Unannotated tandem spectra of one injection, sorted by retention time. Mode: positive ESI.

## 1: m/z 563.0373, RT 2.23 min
strong (>30%): 293.0142
medium (5-30%): 311.0261 294.0145 295.0093 271.0337
weak (<5%): 293.3594 291.0996 292.2048 281.1252 161.0189 190.0498 195.9757 408.3832 456.8842

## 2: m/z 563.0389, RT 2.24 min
strong (>30%): 293.0128
medium (5-30%): 294.0149 311.0282 295.0139 271.0282
weak (<5%): 267.0767 156.0118 293.1892 435.8633 221.0733 365.0044 430.7205 426.9516 461.9528

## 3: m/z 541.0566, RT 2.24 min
strong (>30%): 271.0309 156.0129
medium (5-30%): 273.0276 157.0121 272.0321 116.0283 92.0509 347.7539 158.0070 393.1833 428.2265 366.9556 413.9594 349.6646

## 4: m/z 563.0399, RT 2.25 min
strong (>30%): 293.0122
medium (5-30%): 271.0244 315.0898 294.2175 172.9032 311.0453 295.0238 309.0942 363.0003 244.0163 488.9494 495.8086 294.0201 438.1078

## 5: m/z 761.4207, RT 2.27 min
strong (>30%): 761.4205 448.2591 314.1731
medium (5-30%): 609.9371 349.1878 653.6408 195.1158 588.2756 607.3547 252.1322 282.9062 321.1974 448.1448 314.9998

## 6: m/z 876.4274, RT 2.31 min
strong (>30%): 204.0878 387.1919 203.0988
medium (5-30%): 186.0756 144.0667 480.2558 876.4267 205.0858 775.3920 138.0602 683.3408 208.1128 627.3963 168.0680

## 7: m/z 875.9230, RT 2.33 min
strong (>30%): 204.0863 875.9227 774.3957
medium (5-30%): 138.0542 203.1053 144.0653 186.0752 866.4260 258.1404 290.1333 760.0998 388.1975 568.0010 500.2532

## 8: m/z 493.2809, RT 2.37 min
strong (>30%): 493.2775
medium (5-30%): 348.1182 265.0815 171.1505
weak (<5%): 476.2505 251.0618 253.0913 112.1105 98.0996 291.0620 229.1996 120.0527 119.0546 263.1320

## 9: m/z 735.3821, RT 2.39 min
strong (>30%): 371.1938
medium (5-30%): 169.0990 266.1556 274.1442 440.3991 365.2187 207.1243 147.0781 577.7321 591.1060 179.1149 732.7687 222.9612 570.4620

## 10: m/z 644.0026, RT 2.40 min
strong (>30%): 568.7009 522.3141 254.8941 477.4698 185.0543 186.0729 518.6318 259.1495 286.1429 418.1751 437.1141 479.9973 502.1287 169.1021

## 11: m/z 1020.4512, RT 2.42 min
strong (>30%): 1020.4551 213.1247
medium (5-30%): 204.0875 371.1923 126.0536 874.3835 605.2708 270.1452 301.1209 169.0779 214.1304 556.2411 644.2549 671.3153

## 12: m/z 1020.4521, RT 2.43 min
strong (>30%): 1020.4586 213.1228 874.3891
medium (5-30%): 273.1408 371.1980 671.3150 301.1313 441.1815 204.0909 402.1786 672.3234 504.2060 875.3947 270.1465

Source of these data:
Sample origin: Homo sapiens
MS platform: impact
Time: day 2
Material: feces
Extract: ethanol-water (9:1)
Clinical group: healthy
Method: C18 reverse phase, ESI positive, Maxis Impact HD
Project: Malawi Legume Study
Accession: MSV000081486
